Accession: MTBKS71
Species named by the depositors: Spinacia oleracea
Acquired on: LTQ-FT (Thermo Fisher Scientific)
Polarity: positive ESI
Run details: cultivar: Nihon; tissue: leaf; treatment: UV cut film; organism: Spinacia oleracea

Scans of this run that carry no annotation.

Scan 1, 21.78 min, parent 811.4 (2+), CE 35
736.6:100,680.0:59,737.5:19,722.6:18,788.2:18,1165.5:18,680.9:17,666.5:17,1164.5:16,1222.5:11

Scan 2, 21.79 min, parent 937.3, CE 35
841.3:100,745.3:91,875.7:88,810.2:84,904.4:81,739.6:71,919.5:64,774.4:57,519.2:52,822.1:47

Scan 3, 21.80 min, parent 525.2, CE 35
507.1:100,421.2:95,382.5:62,349.2:55,394.4:54,211.2:41,331.0:38,493.3:38,447.3:32,363.3:31

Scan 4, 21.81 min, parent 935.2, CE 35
916.9:100,465.1:57,887.1:56,861.2:56,903.1:51,832.7:42,813.0:42,375.3:41,309.2:26,860.0:26

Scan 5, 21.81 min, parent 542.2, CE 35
407.0:100,389.1:89,424.7:81,295.2:70,231.1:53,249.0:51,330.8:46,313.0:42,302.8:29,406.1:20

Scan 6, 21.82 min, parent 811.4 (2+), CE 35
736.6:100,680.4:39,679.8:34,722.6:23,666.1:22,1164.4:20,788.1:18,737.5:16,1165.4:13,1065.4:10

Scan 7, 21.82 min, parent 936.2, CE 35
858.4:100,867.7:50,755.6:46,545.4:43,513.2:37,890.9:25,385.7:22,786.6:19,774.0:19,688.2:17

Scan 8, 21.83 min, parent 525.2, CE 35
349.0:100,410.7:45,390.7:34,317.5:30,495.6:29,160.1:25,507.1:22,450.8:20,510.9:20,333.0:18

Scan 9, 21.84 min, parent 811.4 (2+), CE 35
737.0:100,680.0:99,736.3:73,666.1:36,722.6:27,1164.5:26,788.1:25,680.9:23,1165.5:21,1221.5:15

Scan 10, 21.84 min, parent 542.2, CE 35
407.0:100,388.9:77,424.9:66,231.0:52,313.0:48,248.9:47,330.9:40,295.2:34,269.1:21,303.1:20

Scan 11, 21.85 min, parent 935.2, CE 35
823.6:100,446.0:43,915.9:33,465.1:31,354.4:29,455.4:23,769.3:23,829.0:23,608.1:18,665.0:17

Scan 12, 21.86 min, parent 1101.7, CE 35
665.4:100,647.3:34,1043.4:26,1083.6:24,664.8:16,485.3:16,607.2:12,486.3:11,504.1:7,339.2:7

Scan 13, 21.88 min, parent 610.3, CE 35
448.2:100,397.2:98,398.2:24,449.2:22,577.2:22,195.1:17,436.1:13,365.2:13,368.1:11,236.2:9

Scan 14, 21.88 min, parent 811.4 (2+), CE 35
736.9:100,680.5:70,736.2:68,679.7:54,666.1:31,722.6:30,1164.4:29,788.1:27,1165.5:23,1221.5:14

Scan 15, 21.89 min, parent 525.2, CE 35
410.9:100,349.4:84,325.1:30,511.7:23,494.8:22,412.3:16,387.4:14,481.4:14,342.8:13,190.4:13

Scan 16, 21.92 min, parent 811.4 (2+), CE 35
736.4:100,737.0:100,680.5:85,679.7:57,666.4:35,1164.4:33,1165.5:28,788.2:28,722.6:26,665.8:17

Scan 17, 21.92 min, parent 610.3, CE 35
397.2:100,448.2:99,449.2:25,398.2:25,577.2:23,195.1:17,436.2:13,365.2:13,368.2:10,236.2:9

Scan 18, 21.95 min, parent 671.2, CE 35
347.1:100,332.1:8,508.9:6,389.2:2,491.2:2

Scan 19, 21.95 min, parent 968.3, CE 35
938.8:100,889.1:79,806.5:79,882.0:71,592.4:43,896.7:40,949.9:35,927.8:31,948.5:31,940.5:30

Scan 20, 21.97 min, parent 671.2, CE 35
347.1:100,332.1:7,508.9:5,389.2:2,491.1:1

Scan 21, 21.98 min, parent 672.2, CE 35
347.1:100,348.1:6,508.9:6,332.2:4,491.2:2,389.2:2

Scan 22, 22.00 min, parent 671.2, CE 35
347.1:100,332.1:7,509.0:4,491.1:1,389.1:1

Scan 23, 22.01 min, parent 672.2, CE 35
347.1:100,508.9:6,332.1:4,491.1:2,389.0:2,495.2:1

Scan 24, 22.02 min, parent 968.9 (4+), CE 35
953.5:100,1248.5:76,949.2:69,908.8:54,1210.6:44,1237.0:41,1242.6:36,944.7:34,1247.5:34,1249.8:33

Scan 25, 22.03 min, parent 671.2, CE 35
347.1:100,332.1:7,508.9:4,389.1:1,491.2:1

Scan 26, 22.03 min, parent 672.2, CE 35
347.1:100,509.0:6,332.2:4,495.2:3,491.1:2,348.1:2,389.1:2

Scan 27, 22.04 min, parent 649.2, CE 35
428.7:100,568.9:72,631.1:66,587.7:45,248.8:38,334.0:23,568.2:20

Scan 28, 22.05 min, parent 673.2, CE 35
347.1:100,349.2:89,348.2:83,497.2:12,511.0:7,332.1:6,334.2:5,333.1:3,495.1:3,508.9:3

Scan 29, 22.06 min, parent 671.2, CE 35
347.1:100,332.1:7,508.9:5,495.2:2,389.2:2,491.2:1

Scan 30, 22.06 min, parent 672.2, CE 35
347.0:100,348.1:40,495.1:15,332.2:6,496.3:5,508.9:5,451.2:3,510.0:3,389.2:2,333.1:2

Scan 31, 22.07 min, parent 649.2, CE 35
635.0:100,629.7:76,259.1:71,260.9:59,467.2:54,225.2:35,343.1:30,590.3:23,632.4:22,207.2:18

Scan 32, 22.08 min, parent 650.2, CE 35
632.7:100,225.0:56,585.7:52,473.6:46,273.3:36,614.4:36,571.4:36,606.0:34,567.2:33,326.3:28

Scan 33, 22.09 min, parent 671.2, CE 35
347.1:100,495.1:12,332.1:7,509.0:4,451.2:2,491.1:2

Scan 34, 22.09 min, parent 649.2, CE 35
291.4:100,631.2:99,473.2:99,621.3:85,429.1:50,604.4:49,207.3:46,620.5:41,613.4:38

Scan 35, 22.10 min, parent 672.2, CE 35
496.2:100,348.2:63,347.1:37,495.1:32,451.1:13,452.2:12,628.1:7,332.2:5,390.1:5,631.3:5

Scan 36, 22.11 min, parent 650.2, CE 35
474.3:100,502.9:68,625.2:65,384.2:54,308.1:45,502.2:39,397.0:37,305.2:35,605.8:35,593.5:33

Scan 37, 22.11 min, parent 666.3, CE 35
606.0:100,340.2:84,486.3:73,531.5:60,533.3:49,649.5:43,638.6:42,382.3:39,609.4:36,487.6:36

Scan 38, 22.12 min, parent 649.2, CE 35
601.3:100,631.4:74,621.2:70,473.3:54,225.4:30,404.0:29,305.1:29,254.8:25,559.3:25,501.1:24

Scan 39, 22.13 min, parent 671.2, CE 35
347.1:100,495.2:78,451.3:11,509.1:7,332.2:4,389.1:3,289.2:2,490.8:2,409.2:2,627.2:2

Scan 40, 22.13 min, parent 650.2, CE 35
474.1:100,542.9:62,503.2:60,486.0:50,632.1:44,548.6:43,452.6:29,525.5:28,264.1:28,385.2:26

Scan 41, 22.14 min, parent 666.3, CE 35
647.7:100,338.9:56,648.5:35,341.0:32,637.9:30,297.2:28,210.2:28,236.7:20,456.4:20,514.2:17

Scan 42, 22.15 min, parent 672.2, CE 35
496.3:100,348.2:64,347.1:52,495.4:26,452.3:16,510.2:8,333.3:6,605.6:6,583.6:5,494.6:5

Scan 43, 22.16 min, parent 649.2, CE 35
613.4:100,465.1:61,577.2:57,580.5:51,534.1:48,587.0:40,630.4:38,573.2:32,473.3:26,466.1:25

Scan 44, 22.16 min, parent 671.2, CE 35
347.1:100,495.2:24,332.2:8,508.9:4,451.3:4,491.3:2,627.2:1,621.2:1

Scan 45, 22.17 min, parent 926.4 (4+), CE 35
1185.5:100,1197.3:92,1101.3:61,898.2:61,1196.4:59,901.2:52,1173.2:49,1202.3:43,1148.1:41,897.4:40

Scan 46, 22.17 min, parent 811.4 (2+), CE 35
737.0:100,736.2:77,680.4:63,679.7:51,1164.5:28,722.6:26,788.1:22,1165.4:22,666.5:20,665.9:19

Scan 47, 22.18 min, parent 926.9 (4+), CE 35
1197.0:100,1185.8:94,897.8:54,1173.7:43,1153.8:40,898.6:36,900.2:35,1202.6:35,1159.0:33,1196.1:33

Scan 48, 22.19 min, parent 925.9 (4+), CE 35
1197.0:100,1185.7:62,898.3:42,1190.9:41,1196.3:38,897.4:34,1164.4:33,1186.6:31,895.0:31,1138.0:30

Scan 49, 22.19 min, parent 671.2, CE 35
347.0:100,495.2:19,332.1:7,509.1:6,451.3:3,491.1:2

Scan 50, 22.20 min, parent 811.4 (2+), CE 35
737.0:100,680.4:63,736.3:50,679.8:37,666.5:24,1164.5:22,722.7:22,788.1:20,1165.5:20,1222.4:13

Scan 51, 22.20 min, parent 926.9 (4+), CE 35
1197.1:100,1185.8:69,898.1:65,1142.0:33,904.9:32,1202.2:31,1173.4:31,901.9:29,1153.3:29,885.7:28

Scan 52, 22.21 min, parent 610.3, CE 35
448.2:100,397.2:94,449.2:27,398.3:22,577.2:21,195.1:17,365.2:15,436.2:11,368.2:11,578.3:8

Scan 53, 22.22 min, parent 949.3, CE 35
479.2:100,389.0:84,816.3:36,347.1:24,309.0:24,931.0:23,775.6:16,429.4:15,787.1:12,359.5:12

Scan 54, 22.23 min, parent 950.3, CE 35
930.3:100,920.6:44,479.6:40,389.2:37,850.1:33,656.3:29,931.4:28,707.2:24,860.7:22,932.2:21

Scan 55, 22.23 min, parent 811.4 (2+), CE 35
736.5:100,680.0:72,737.4:23,722.6:21,1164.4:20,788.1:19,666.5:19,1165.5:17,680.9:16,665.8:13

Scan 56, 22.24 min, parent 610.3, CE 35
448.2:100,397.2:87,398.2:24,449.3:22,577.3:20,195.1:14,365.3:14,436.2:12,368.1:11,578.4:8

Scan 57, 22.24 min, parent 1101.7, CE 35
665.2:100,647.3:27,1083.6:22,485.4:15,1043.4:15,607.1:11,486.3:7,892.4:6,504.3:6,339.3:5

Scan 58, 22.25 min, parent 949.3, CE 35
389.1:100,347.1:87,479.2:62,359.1:34,641.0:23,867.3:21,930.3:20,346.2:17,309.2:15,795.1:15

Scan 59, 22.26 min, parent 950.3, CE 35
899.3:100,864.9:88,755.6:65,359.0:51,627.4:37,346.8:37,931.7:31,607.3:23,640.8:22,867.0:21

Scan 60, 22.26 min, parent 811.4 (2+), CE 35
736.9:100,680.1:90,736.3:69,1164.4:26,666.5:26,1165.4:20,788.5:20,723.0:18,681.0:16,665.8:15
